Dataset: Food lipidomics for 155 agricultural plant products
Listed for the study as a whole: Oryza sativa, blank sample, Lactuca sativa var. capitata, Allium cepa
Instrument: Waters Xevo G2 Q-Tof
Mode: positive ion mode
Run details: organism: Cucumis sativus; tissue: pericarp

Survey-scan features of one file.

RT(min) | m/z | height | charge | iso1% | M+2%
12.12 | 301.218 | 4.2e2 | - | - | -
12.13 | 894.544 | 4.9e2 | - | - | -
12.13 | 689.491 | 4.6e2 | - | - | -
12.13 | 217.113 | 3.7e2 | - | - | -
12.13 | 688.484 | 5.9e2 | - | - | -
12.13 | 695.447 | 5.1e2 | - | - | -
12.13 | 693.441 | 5.1e2 | - | - | -
12.13 | 156.137 | 4.3e2 | - | - | -
12.14 | 129.108 | 4.1e2 | - | - | -
12.15 | 190.961 | 6.5e2 | - | - | -
12.15 | 170.152 | 4.6e2 | - | - | -
12.15 | 172.170 | 3.6e2 | - | - | -
12.15 | 170.130 | 1.6e3 | - | - | -
12.15 | 183.149 | 7.8e2 | - | - | -
12.15 | 139.122 | 6.9e2 | - | - | -
12.15 | 871.568 | 6.6e2 | - | - | -
12.15 | 427.391 | 3.6e2 | - | - | -
12.15 | 717.444 | 4.1e2 | - | - | -
12.16 | 156.141 | 4.7e2 | - | - | -
12.16 | 167.035 | 4.5e2 | - | - | -
12.16 | 392.283 | 6.6e2 | - | - | -
12.16 | 450.363 | 4.1e2 | - | - | -
12.16 | 689.501 | 4.1e2 | - | - | -
12.17 | 717.417 | 6.4e2 | - | - | -
12.17 | 716.514 | 5.3e2 | - | - | -
12.17 | 139.126 | 5.1e2 | - | - | -
12.17 | 696.464 | 3.9e2 | - | - | -
12.18 | 712.489 | 9.0e2 | - | - | -
12.18 | 279.163 | 3.5e2 | - | - | -
12.19 | 171.151 | 6.3e2 | - | - | -
12.19 | 710.484 | 5.4e2 | - | - | -
12.19 | 688.506 | 4.6e2 | - | - | -
12.19 | 205.090 | 4.1e2 | - | - | -
12.19 | 128.105 | 7.8e2 | - | - | -
12.19 | 114.089 | 6.3e2 | - | - | -
12.19 | 427.377 | 5.1e2 | - | - | -
12.20 | 688.491 | 1.2e3 | - | - | -
12.20 | 111.093 | 7.9e2 | - | - | -
12.21 | 129.104 | 5.9e2 | - | - | -
12.21 | 219.178 | 4.4e2 | - | - | -
12.21 | 450.353 | 4.3e2 | - | - | -
12.22 | 693.455 | 3.8e2 | - | - | -
12.22 | 190.950 | 5.5e2 | - | - | -
12.22 | 691.496 | 4.8e2 | - | - | -
12.23 | 114.094 | 8.4e2 | - | - | -
12.24 | 427.384 | 5.4e2 | - | - | -
12.24 | 199.174 | 4.1e2 | - | - | -
12.24 | 137.109 | 3.5e2 | - | - | -
12.25 | 190.958 | 8.9e2 | - | - | -
12.25 | 147.935 | 8.8e2 | - | - | -
12.25 | 125.109 | 6.8e2 | - | - | -
12.25 | 695.465 | 5.7e2 | - | - | -
12.25 | 170.153 | 5.1e2 | - | - | -
12.25 | 693.440 | 4.5e2 | - | - | -
12.25 | 199.167 | 4.4e2 | - | - | -
12.26 | 690.504 | 1.3e3 | - | - | -
12.26 | 183.151 | 7.6e2 | - | - | -
12.26 | 338.341 | 4.6e2 | - | - | -
12.26 | 427.369 | 4.1e2 | - | - | -
12.26 | 871.583 | 3.7e2 | - | - | -
12.26 | 301.206 | 3.7e2 | - | - | -
12.26 | 139.124 | 5.3e2 | - | - | -
12.26 | 695.435 | 5.0e2 | - | - | -
12.27 | 713.476 | 3.7e2 | - | - | -
12.27 | 129.107 | 6.1e2 | - | - | -
12.27 | 165.138 | 4.7e2 | - | - | -
12.27 | 114.095 | 3.7e2 | - | - | -
12.28 | 171.137 | 5.4e2 | - | - | -
12.28 | 715.425 | 6.1e2 | - | - | -
12.29 | 171.150 | 6.7e2 | - | - | -
12.29 | 714.502 | 6.4e2 | 1 | 66 | -
12.29 | 690.494 | 7.0e2 | - | - | -
12.29 | 716.514 | 3.8e2 | - | - | -
12.29 | 419.320 | 3.8e2 | - | - | -
12.30 | 190.961 | 7.7e2 | - | - | -
12.30 | 712.478 | 6.0e2 | - | - | -
12.30 | 450.349 | 3.8e2 | - | - | -
12.30 | 713.490 | 5.0e2 | - | - | -
12.30 | 125.111 | 4.5e2 | - | - | -
12.30 | 207.151 | 3.9e2 | - | - | -
12.30 | 695.451 | 3.8e2 | - | - | -
12.30 | 155.122 | 6.1e2 | - | - | -
12.31 | 158.157 | 4.2e2 | - | - | -
12.32 | 142.125 | 4.0e2 | - | - | -
12.32 | 137.108 | 4.0e2 | - | - | -
12.33 | 128.111 | 9.9e2 | - | - | -
12.33 | 114.092 | 7.0e2 | - | - | -
12.33 | 251.182 | 4.5e2 | - | - | -
12.34 | 207.161 | 4.6e2 | - | - | -
12.34 | 717.449 | 3.9e2 | - | - | -
12.34 | 171.154 | 3.8e2 | - | - | -
12.34 | 125.107 | 5.8e2 | - | - | -
12.34 | 695.481 | 5.4e2 | - | - | -
12.34 | 872.555 | 4.3e2 | - | - | -
12.34 | 871.555 | 4.2e2 | - | - | -
12.34 | 688.486 | 1.2e3 | - | - | -
12.34 | 155.116 | 5.3e2 | - | - | -
12.34 | 171.149 | 5.1e2 | - | - | -
12.34 | 392.287 | 4.2e2 | - | - | -
12.35 | 188.959 | 1.2e3 | - | - | -
12.35 | 409.388 | 4.0e2 | - | - | -
12.35 | 301.219 | 4.8e2 | - | - | -
12.35 | 156.138 | 3.7e2 | - | - | -
12.36 | 142.126 | 4.4e2 | - | - | -
12.36 | 137.108 | 4.2e2 | - | - | -
12.37 | 712.502 | 8.3e2 | - | - | -
12.37 | 279.160 | 5.6e2 | - | - | -
12.37 | 710.477 | 5.4e2 | - | - | -
12.37 | 392.295 | 4.1e2 | - | - | -
12.37 | 137.103 | 3.9e2 | - | - | -
12.37 | 712.481 | 7.0e2 | - | - | -
12.37 | 688.496 | 8.9e2 | - | - | -
12.37 | 427.378 | 5.6e2 | - | - | -
12.38 | 125.113 | 3.6e2 | - | - | -
12.39 | 207.158 | 5.4e2 | - | - | -
12.39 | 241.202 | 4.1e2 | - | - | -
12.39 | 158.155 | 3.6e2 | - | - | -
12.40 | 688.487 | 1.1e3 | 1 | 44 | -
12.40 | 756.558 | 5.1e2 | - | - | -
12.40 | 872.577 | 3.5e2 | - | - | -
12.41 | 712.493 | 6.8e2 | - | - | -
12.41 | 717.441 | 5.7e2 | - | - | -
12.41 | 114.091 | 4.8e2 | - | - | -
12.41 | 693.451 | 5.7e2 | - | - | -
12.41 | 149.031 | 4.0e2 | - | - | -
12.42 | 436.341 | 4.6e2 | - | - | -
12.42 | 691.505 | 3.9e2 | - | - | -
12.42 | 199.173 | 4.9e2 | - | - | -
12.42 | 151.097 | 4.1e2 | - | - | -
12.43 | 188.950 | 6.4e2 | - | - | -
12.43 | 338.343 | 4.9e2 | - | - | -
12.43 | 111.095 | 4.2e2 | - | - | -
12.43 | 219.177 | 4.0e2 | - | - | -
12.43 | 810.741 | 3.7e2 | - | - | -
12.43 | 301.215 | 4.9e2 | - | - | -
12.44 | 139.125 | 5.6e2 | - | - | -
12.44 | 183.151 | 9.0e2 | - | - | -
12.44 | 409.384 | 5.8e2 | - | - | -
12.44 | 715.500 | 3.5e2 | - | - | -
12.45 | 199.168 | 4.6e2 | - | - | -
12.45 | 689.489 | 5.7e2 | - | - | -
12.45 | 694.450 | 5.6e2 | - | - | -
12.46 | 155.117 | 5.3e2 | - | - | -
12.46 | 872.571 | 5.1e2 | - | - | -
12.47 | 170.132 | 1.6e3 | - | - | -
12.47 | 151.124 | 9.2e2 | - | - | -
12.47 | 139.127 | 8.5e2 | - | - | -
12.47 | 129.103 | 7.6e2 | - | - | -
12.47 | 688.479 | 8.8e2 | - | - | -
12.47 | 695.463 | 5.8e2 | - | - | -
12.48 | 688.493 | 8.3e2 | - | - | -
12.48 | 713.491 | 6.1e2 | - | - | -
12.48 | 392.286 | 5.1e2 | - | - | -
12.48 | 871.552 | 3.6e2 | - | - | -
12.49 | 151.119 | 8.3e2 | - | - | -
12.49 | 279.154 | 6.6e2 | - | - | -
12.49 | 716.504 | 3.9e2 | - | - | -
12.49 | 758.561 | 3.8e2 | - | - | -
12.49 | 113.073 | 4.2e2 | - | - | -
12.49 | 689.495 | 3.5e2 | - | - | -
12.50 | 139.122 | 7.2e2 | - | - | -
12.50 | 710.470 | 3.8e2 | - | - | -
12.51 | 171.153 | 4.9e2 | - | - | -
12.51 | 158.158 | 3.9e2 | - | - | -
12.51 | 710.462 | 4.8e2 | - | - | -
12.52 | 170.129 | 1.5e3 | - | - | -
12.52 | 690.505 | 1.1e3 | - | - | -
12.52 | 871.576 | 7.1e2 | - | - | -
12.52 | 279.162 | 4.6e2 | - | - | -
12.53 | 391.289 | 1.2e3 | - | - | -
12.53 | 142.124 | 5.4e2 | - | - | -
12.53 | 147.932 | 1.6e3 | - | - | -
12.54 | 149.025 | 1.2e3 | - | - | -
12.54 | 155.118 | 9.1e2 | - | - | -
12.54 | 712.489 | 8.9e2 | - | - | -
12.54 | 241.204 | 3.8e2 | - | - | -
12.55 | 695.454 | 5.8e2 | - | - | -
12.55 | 129.099 | 5.3e2 | - | - | -
12.55 | 156.139 | 4.9e2 | - | - | -
12.56 | 183.149 | 1.1e3 | - | - | -
12.56 | 301.220 | 6.7e2 | - | - | -
12.56 | 114.094 | 6.4e2 | - | - | -
12.56 | 167.032 | 5.1e2 | - | - | -
12.57 | 118.089 | 4.0e2 | - | - | -
12.58 | 111.093 | 9.2e2 | - | - | -
12.58 | 125.107 | 3.9e2 | - | - | -
12.59 | 114.092 | 7.3e2 | - | - | -
12.59 | 693.465 | 3.8e2 | - | - | -
12.59 | 125.110 | 7.0e2 | - | - | -
12.59 | 392.286 | 4.7e2 | - | - | -
12.59 | 695.468 | 4.4e2 | - | - | -
12.59 | 716.514 | 3.5e2 | - | - | -
12.59 | 171.150 | 6.7e2 | - | - | -
12.60 | 715.420 | 4.7e2 | - | - | -
12.60 | 156.139 | 4.3e2 | - | - | -
12.60 | 712.481 | 1.0e3 | - | - | -
12.61 | 137.109 | 5.0e2 | - | - | -
12.61 | 573.482 | 3.9e2 | - | - | -
12.62 | 695.456 | 7.4e2 | - | - | -
12.62 | 158.155 | 3.5e2 | - | - | -
12.63 | 714.488 | 8.8e2 | - | - | -
12.63 | 450.349 | 3.5e2 | - | - | -
12.63 | 712.494 | 1.1e3 | - | - | -
12.63 | 691.509 | 6.4e2 | - | - | -
12.63 | 717.450 | 5.3e2 | - | - | -
12.63 | 169.134 | 1.4e3 | - | - | -
12.63 | 710.470 | 7.4e2 | - | - | -
12.63 | 237.180 | 3.7e2 | - | - | -
12.63 | 413.269 | 3.7e2 | - | - | -
12.64 | 125.106 | 5.1e2 | - | - | -
12.64 | 128.108 | 1.3e3 | - | - | -
12.64 | 690.500 | 1.1e3 | - | - | -
12.64 | 199.167 | 8.4e2 | - | - | -
12.65 | 188.958 | 1.2e3 | - | - | -
12.66 | 871.573 | 3.5e2 | - | - | -
12.66 | 149.938 | 4.2e2 | - | - | -
12.66 | 155.112 | 4.1e2 | - | - | -
12.66 | 149.930 | 8.1e2 | - | - | -
12.67 | 114.091 | 6.3e2 | - | - | -
12.67 | 142.123 | 6.1e2 | - | - | -
12.67 | 719.458 | 4.7e2 | - | - | -
12.67 | 716.509 | 4.8e2 | - | - | -
12.67 | 156.144 | 3.5e2 | - | - | -
12.68 | 171.145 | 5.0e2 | - | - | -
12.68 | 673.482 | 4.1e2 | - | - | -
12.68 | 691.485 | 3.9e2 | - | - | -
12.69 | 190.958 | 1.2e3 | - | - | -
12.69 | 391.280 | 9.7e2 | - | - | -
12.69 | 171.155 | 3.7e2 | - | - | -
12.69 | 710.478 | 8.4e2 | - | - | -
12.69 | 129.106 | 5.9e2 | - | - | -
12.69 | 697.462 | 4.7e2 | - | - | -
12.69 | 139.048 | 3.7e2 | - | - | -
12.69 | 671.456 | 3.6e2 | - | - | -
12.70 | 693.435 | 6.3e2 | - | - | -
12.70 | 575.505 | 4.8e2 | - | - | -
12.70 | 155.119 | 7.1e2 | - | - | -
12.70 | 156.138 | 6.2e2 | - | - | -
12.70 | 693.447 | 5.7e2 | - | - | -
12.71 | 696.469 | 4.3e2 | - | - | -
12.72 | 691.514 | 6.1e2 | - | - | -
12.72 | 778.526 | 3.6e2 | - | - | -
12.73 | 713.489 | 6.5e2 | - | - | -
12.73 | 129.104 | 5.0e2 | - | - | -
12.73 | 149.026 | 4.1e2 | - | - | -
12.74 | 712.488 | 1.4e3 | - | - | -
12.74 | 690.505 | 1.2e3 | - | - | -
12.74 | 183.151 | 7.5e2 | - | - | -
12.74 | 710.463 | 8.7e2 | - | - | -
12.75 | 170.152 | 4.2e2 | - | - | -
12.76 | 713.504 | 5.3e2 | - | - | -
12.76 | 714.503 | 1.2e3 | - | - | -
12.76 | 125.110 | 5.0e2 | - | - | -
12.76 | 207.160 | 4.6e2 | - | - | -
12.76 | 717.430 | 4.3e2 | - | - | -
12.76 | 573.497 | 3.8e2 | - | - | -
12.77 | 716.525 | 4.9e2 | - | - | -
12.77 | 142.120 | 3.8e2 | - | - | -
12.77 | 710.474 | 1.1e3 | - | - | -
12.78 | 712.497 | 1.4e3 | - | - | -
12.78 | 171.149 | 6.7e2 | - | - | -
12.79 | 688.494 | 1.3e3 | - | - | -
12.79 | 149.933 | 1.4e3 | - | - | -
12.80 | 188.959 | 9.2e2 | - | - | -
12.80 | 111.095 | 4.3e2 | - | - | -
12.81 | 712.495 | 1.6e3 | 1 | 41 | -
12.82 | 711.454 | 8.8e2 | - | - | -
12.82 | 694.450 | 3.7e2 | - | - | -
12.82 | 190.959 | 8.9e2 | - | - | -
12.82 | 139.126 | 4.8e2 | - | - | -
12.83 | 391.287 | 6.3e2 | - | - | -
12.83 | 234.059 | 4.2e2 | - | - | -
12.83 | 715.519 | 6.3e2 | - | - | -
12.83 | 575.503 | 4.1e2 | - | - | -
12.84 | 171.159 | 8.5e2 | - | - | -
12.84 | 691.515 | 6.3e2 | - | - | -
12.84 | 716.509 | 6.5e2 | - | - | -
12.84 | 711.469 | 5.2e2 | - | - | -
12.85 | 758.561 | 3.5e2 | - | - | -
12.85 | 183.147 | 4.4e2 | - | - | -
12.85 | 573.489 | 4.2e2 | - | - | -
12.85 | 671.466 | 3.9e2 | - | - | -
12.86 | 713.478 | 5.8e2 | - | - | -
12.86 | 111.092 | 8.8e2 | - | - | -
12.86 | 114.092 | 5.4e2 | - | - | -
12.86 | 695.458 | 4.3e2 | - | - | -
12.86 | 713.507 | 3.8e2 | - | - | -
12.86 | 177.055 | 4.2e2 | - | - | -
12.88 | 714.505 | 1.3e3 | - | - | -
12.88 | 690.519 | 1.1e3 | - | - | -
12.88 | 691.508 | 6.2e2 | - | - | -
12.88 | 111.093 | 3.8e2 | - | - | -
12.89 | 171.151 | 7.7e2 | - | - | -
12.89 | 711.467 | 5.3e2 | - | - | -
12.89 | 114.096 | 4.7e2 | - | - | -
12.90 | 710.478 | 1.0e3 | - | - | -
12.90 | 792.525 | 4.7e2 | - | - | -
12.91 | 713.482 | 7.0e2 | - | - | -
12.91 | 151.122 | 6.5e2 | - | - | -
12.92 | 715.496 | 4.4e2 | - | - | -
12.93 | 712.489 | 1.3e3 | - | - | -
12.93 | 689.485 | 5.7e2 | - | - | -
12.94 | 186.045 | 4.3e2 | - | - | -
12.95 | 128.103 | 5.5e2 | - | - | -
12.95 | 199.167 | 3.4e2 | - | - | -
12.95 | 792.563 | 5.6e2 | 1 | 63 | -
12.95 | 129.102 | 3.9e2 | - | - | -
12.95 | 714.502 | 7.5e2 | - | - | -
12.95 | 713.491 | 5.9e2 | - | - | -
12.95 | 758.562 | 4.0e2 | - | - | -
12.96 | 188.956 | 9.8e2 | - | - | -
12.96 | 207.165 | 3.8e2 | - | - | -
12.97 | 170.127 | 9.3e2 | - | - | -
12.98 | 190.959 | 8.7e2 | - | - | -
12.98 | 114.092 | 3.5e2 | - | - | -
12.99 | 155.117 | 4.4e2 | - | - | -
13.00 | 200.061 | 4.0e2 | - | - | -
13.00 | 171.146 | 7.7e2 | - | - | -
13.01 | 188.959 | 9.8e2 | - | - | -
13.01 | 690.500 | 7.5e2 | - | - | -
13.01 | 710.484 | 5.5e2 | - | - | -
13.01 | 147.931 | 1.1e3 | - | - | -
13.01 | 712.516 | 3.6e2 | - | - | -
13.02 | 186.043 | 4.1e2 | - | - | -
13.03 | 710.469 | 6.6e2 | - | - | -
13.04 | 713.494 | 4.2e2 | - | - | -
13.04 | 714.513 | 4.5e2 | - | - | -
13.05 | 144.982 | 3.4e2 | - | - | -
13.05 | 207.163 | 3.5e2 | - | - | -
13.07 | 184.153 | 4.1e2 | - | - | -
13.07 | 690.506 | 6.1e2 | - | - | -
13.07 | 170.126 | 5.3e2 | - | - | -
13.08 | 183.150 | 3.7e2 | - | - | -
13.08 | 391.290 | 3.7e2 | - | - | -
13.09 | 188.958 | 7.2e2 | - | - | -
13.09 | 714.490 | 6.9e2 | - | - | -
13.10 | 171.143 | 6.7e2 | - | - | -
13.11 | 691.507 | 4.4e2 | - | - | -
13.11 | 144.986 | 4.8e2 | - | - | -
13.11 | 142.116 | 4.2e2 | - | - | -
13.13 | 188.956 | 9.0e2 | - | - | -
13.13 | 169.129 | 4.1e2 | - | - | -
13.14 | 171.150 | 4.9e2 | 1 | 16 | -
13.14 | 170.129 | 8.8e2 | - | - | -
13.14 | 128.108 | 5.5e2 | - | - | -
13.14 | 147.926 | 5.2e2 | - | - | -
13.14 | 713.488 | 5.0e2 | - | - | -
13.16 | 190.956 | 9.2e2 | - | - | -
13.16 | 171.145 | 7.2e2 | - | - | -
13.16 | 258.113 | 4.9e2 | - | - | -
13.17 | 144.981 | 1.1e3 | - | - | -
13.17 | 712.490 | 5.0e2 | - | - | -
13.18 | 688.481 | 6.3e2 | - | - | -
13.18 | 712.469 | 3.9e2 | - | - | -
13.19 | 190.959 | 7.3e2 | - | - | -
13.20 | 146.979 | 7.7e2 | - | - | -
13.21 | 190.954 | 1.1e3 | - | - | -
13.21 | 197.001 | 4.1e2 | - | - | -
13.22 | 125.107 | 4.3e2 | - | - | -
13.23 | 188.959 | 8.0e2 | - | - | -
13.23 | 171.149 | 7.3e2 | - | - | -
13.23 | 169.133 | 6.2e2 | - | - | -
13.24 | 182.984 | 3.4e2 | - | - | -
13.25 | 170.129 | 8.2e2 | - | - | -
13.25 | 170.124 | 3.7e2 | - | - | -
13.26 | 190.956 | 7.1e2 | - | - | -
13.26 | 147.931 | 1.1e3 | - | - | -
13.27 | 690.503 | 7.8e2 | - | - | -
13.28 | 146.979 | 1.1e3 | - | - | -
13.31 | 197.000 | 4.0e2 | - | - | -
13.33 | 391.278 | 4.4e2 | - | - | -
13.33 | 199.172 | 3.8e2 | - | - | -
13.34 | 103.956 | 4.4e2 | - | - | -
13.36 | 146.980 | 1.0e3 | - | - | -
13.36 | 129.101 | 3.9e2 | - | - | -
13.37 | 169.130 | 4.7e2 | - | - | -
13.37 | 171.150 | 8.6e2 | - | - | -
13.38 | 688.487 | 4.5e2 | - | - | -
13.40 | 128.107 | 3.7e2 | - | - | -
13.41 | 188.961 | 7.3e2 | - | - | -
13.42 | 142.117 | 3.6e2 | - | - | -
13.43 | 190.959 | 9.5e2 | - | - | -
13.45 | 149.931 | 1.1e3 | - | - | -
13.46 | 170.126 | 6.2e2 | - | - | -
13.46 | 188.958 | 1.2e3 | - | - | -
13.47 | 128.110 | 3.8e2 | - | - | -
13.48 | 171.149 | 9.1e2 | - | - | -
13.50 | 169.135 | 3.9e2 | - | - | -
13.51 | 171.147 | 8.3e2 | - | - | -
13.52 | 111.088 | 3.6e2 | - | - | -
13.55 | 251.185 | 4.3e2 | - | - | -
13.55 | 128.108 | 3.7e2 | - | - | -
13.57 | 129.103 | 5.5e2 | - | - | -
13.57 | 170.132 | 5.1e2 | - | - | -
13.57 | 169.131 | 5.4e2 | - | - | -
13.57 | 207.157 | 4.5e2 | - | - | -
13.58 | 149.931 | 8.9e2 | - | - | -
13.58 | 198.159 | 3.6e2 | - | - | -
13.60 | 146.981 | 7.7e2 | - | - | -
13.60 | 170.128 | 5.4e2 | - | - | -
